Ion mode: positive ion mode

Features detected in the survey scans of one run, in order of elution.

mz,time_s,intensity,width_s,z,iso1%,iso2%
100.513,316,1.1e1,8,-,-,-
142.965,317,8.1e0,7,-,-,-
1038.163,317,4.1e1,4,-,-,-
185.990,317,1.3e1,5,-,-,-
522.259,318,2.2e1,5,-,-,-
633.080,318,1.4e1,4,-,-,-
593.051,319,1.2e1,5,-,-,-
184.981,319,7.2e0,3,-,-,-
128.951,320,3.4e1,4,-,-,-
845.213,320,2.2e1,2,-,-,-
139.963,320,8.7e0,6,-,-,-
133.101,322,5.1e0,4,-,-,-
112.519,322,4.1e0,4,-,-,-
110.023,322,1.3e1,7,-,-,-
241.891,322,6.5e0,11,-,-,-
131.966,322,3.0e0,4,-,-,-
185.116,323,9.1e0,3,-,-,-
114.972,324,1.2e1,6,-,-,-
107.078,324,8.1e0,6,-,-,-
520.241,325,1.3e1,6,-,-,-
128.031,325,5.1e0,6,-,-,-
102.015,325,5.1e0,4,-,-,-
776.227,326,5.1e0,5,-,-,-
102.512,326,4.1e0,4,-,-,-
111.524,326,8.1e0,6,-,-,-
685.196,326,6.1e0,5,-,-,-
112.517,326,4.1e0,4,-,-,-
110.017,327,1.4e1,5,-,-,-
130.008,327,6.5e0,4,-,-,-
741.192,327,5.8e0,3,-,-,-
130.970,327,4.1e1,30,-,-,-
186.962,327,3.0e1,11,-,-,-
149.023,327,5.1e0,4,-,-,-
112.019,328,1.9e1,21,-,-,-
744.217,329,1.7e1,5,-,-,-
113.022,329,4.1e0,5,-,-,-
236.947,330,4.1e0,3,-,-,-
140.993,330,4.1e0,5,-,-,-
745.199,331,2.3e1,4,-,-,-
201.015,331,1.8e1,3,-,-,-
